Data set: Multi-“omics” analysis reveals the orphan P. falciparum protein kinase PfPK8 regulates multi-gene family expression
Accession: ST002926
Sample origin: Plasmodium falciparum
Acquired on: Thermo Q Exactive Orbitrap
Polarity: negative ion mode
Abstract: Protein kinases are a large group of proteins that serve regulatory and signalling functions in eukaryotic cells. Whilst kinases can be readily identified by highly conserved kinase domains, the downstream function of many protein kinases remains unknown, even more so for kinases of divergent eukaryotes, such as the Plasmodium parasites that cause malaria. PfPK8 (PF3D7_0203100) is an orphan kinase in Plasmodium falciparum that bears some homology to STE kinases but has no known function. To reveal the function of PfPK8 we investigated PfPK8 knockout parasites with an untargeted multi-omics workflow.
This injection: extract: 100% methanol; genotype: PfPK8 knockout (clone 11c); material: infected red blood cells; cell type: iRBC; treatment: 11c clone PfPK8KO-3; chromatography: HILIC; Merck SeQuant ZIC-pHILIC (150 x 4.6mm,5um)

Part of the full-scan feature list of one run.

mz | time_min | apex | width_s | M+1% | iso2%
282.252 | 28.35 | 3.5e5 | 24 | - | -
242.159 | 28.35 | 2.7e5 | 15 | - | -
270.182 | 28.35 | 2.2e5 | 33 | - | -
241.181 | 28.35 | 2.0e5 | 9 | - | -
716.524 | 28.35 | 1.8e5 | 12 | - | -
245.150 | 28.35 | 1.7e5 | 10 | - | -
248.973 | 28.35 | 1.5e5 | 13 | - | -
461.250 | 28.35 | 1.5e5 | 15 | - | -
264.160 | 28.35 | 1.4e5 | 17 | - | -
281.235 | 28.35 | 7.8e4 | 7 | - | -
187.098 | 28.35 | 6.4e4 | 20 | - | -
451.396 | 28.38 | 4.0e5 | 13 | - | -
224.166 | 28.38 | 3.4e5 | 24 | - | -
497.335 | 28.39 | 2.5e5 | 16 | - | -
904.668 | 28.39 | 2.0e5 | 5 | - | -
700.482 | 28.39 | 1.7e5 | 5 | - | -
257.151 | 28.39 | 1.6e5 | 17 | - | -
243.196 | 28.39 | 1.6e5 | 37 | - | -
755.493 | 28.39 | 1.4e5 | 21 | - | -
270.216 | 28.39 | 6.4e4 | 5 | - | -
501.329 | 28.39 | 5.7e4 | 16 | - | -
535.312 | 28.39 | 5.4e4 | 18 | - | -
777.521 | 28.41 | 2.8e5 | 25 | - | -
483.319 | 28.41 | 2.1e5 | 6 | - | -
213.151 | 28.42 | 8.3e4 | 5 | - | -
325.213 | 28.42 | 7.5e4 | 14 | - | -
775.473 | 28.42 | 6.1e4 | 7 | - | -
742.505 | 28.44 | 4.3e5 | 31 | - | -
451.263 | 28.44 | 3.8e5 | 7 | - | -
714.474 | 28.44 | 2.8e5 | 4 | - | -
513.831 | 28.44 | 2.5e5 | 18 | - | -
271.166 | 28.44 | 1.9e5 | 11 | - | -
513.249 | 28.44 | 1.4e5 | 6 | - | -
230.155 | 28.46 | 2.9e5 | 13 | - | -
744.555 | 28.46 | 2.5e5 | 73 | - | -
490.306 | 28.46 | 2.0e5 | 20 | - | -
145.124 | 28.46 | 1.7e5 | 10 | - | -
777.455 | 28.46 | 1.7e5 | 9 | - | -
596.422 | 28.46 | 1.5e5 | 19 | - | -
91.022 | 28.47 | 3.4e5 | 37 | - | -
285.270 | 28.47 | 2.6e5 | 6 | - | -
482.831 | 28.47 | 2.1e5 | 22 | - | -
273.207 | 28.49 | 4.4e5 | 22 | - | -
213.012 | 28.49 | 4.4e5 | 15 | - | -
137.941 | 28.49 | 3.4e5 | 27 | - | -
211.145 | 28.49 | 2.6e5 | 32 | - | -
468.327 | 28.49 | 2.1e5 | 11 | - | -
255.189 | 28.49 | 1.8e5 | 14 | - | -
989.672 | 28.49 | 1.8e5 | 7 | - | -
529.324 | 28.49 | 1.7e5 | 19 | - | -
339.229 | 28.49 | 1.4e5 | 15 | - | -
254.221 | 28.49 | 8.8e4 | 16 | - | -
451.396 | 28.50 | 4.3e5 | 4 | - | -
301.238 | 28.50 | 3.9e5 | 20 | - | -
764.508 | 28.50 | 2.2e5 | 13 | - | -
451.830 | 28.50 | 2.0e5 | 7 | - | -
778.524 | 28.50 | 2.0e5 | 10 | - | -
225.185 | 28.50 | 2.0e5 | 6 | - | -
401.256 | 28.50 | 2.0e5 | 10 | - | -
723.504 | 28.50 | 1.9e5 | 21 | - | -
378.265 | 28.50 | 9.1e4 | 20 | - | -
114.927 | 28.50 | 6.6e4 | 8 | - | -
112.974 | 28.52 | 2.5e5 | 4 | - | -
114.932 | 28.52 | 8.9e4 | 11 | - | -
214.164 | 28.54 | 4.4e5 | 37 | - | -
595.419 | 28.54 | 4.4e5 | 21 | - | -
142.124 | 28.54 | 2.5e5 | 10 | - | -
788.545 | 28.54 | 2.1e5 | 5 | - | -
266.151 | 28.54 | 2.0e5 | 16 | - | -
198.186 | 28.54 | 1.9e5 | 10 | - | -
718.487 | 28.54 | 1.9e5 | 8 | - | -
340.224 | 28.54 | 1.7e5 | 10 | - | -
453.306 | 28.54 | 1.6e5 | 27 | - | -
340.203 | 28.54 | 1.1e5 | 27 | - | -
267.233 | 28.54 | 9.7e4 | 23 | - | -
471.318 | 28.54 | 8.9e4 | 22 | - | -
763.505 | 28.55 | 4.3e5 | 20 | - | -
269.212 | 28.55 | 4.2e5 | 18 | - | -
482.331 | 28.55 | 3.9e5 | 22 | - | -
299.259 | 28.55 | 3.8e5 | 12 | - | -
693.493 | 28.55 | 2.9e5 | 15 | 51 | -
248.080 | 28.55 | 2.7e5 | 21 | - | -
481.332 | 28.55 | 2.0e5 | 18 | - | -
229.171 | 28.55 | 1.7e5 | 19 | - | -
241.073 | 28.55 | 1.6e5 | 7 | - | -
965.665 | 28.57 | 3.7e5 | 29 | 64 | -
214.833 | 28.57 | 2.7e5 | 14 | - | -
677.374 | 28.57 | 2.5e5 | 7 | - | -
496.307 | 28.57 | 2.4e5 | 6 | - | -
368.226 | 28.57 | 1.9e5 | 7 | - | -
198.059 | 28.57 | 1.8e5 | 15 | - | -
473.281 | 28.57 | 1.4e5 | 21 | - | -
185.130 | 28.57 | 1.0e5 | 21 | - | -
383.230 | 28.57 | 7.7e4 | 10 | - | -
903.665 | 28.58 | 3.2e5 | 26 | - | -
717.483 | 28.58 | 3.1e5 | 23 | - | -
277.217 | 28.58 | 2.9e5 | 18 | - | -
203.869 | 28.58 | 2.8e5 | 20 | - | -
657.419 | 28.58 | 1.6e5 | 12 | - | -
724.506 | 28.58 | 7.5e4 | 8 | - | -
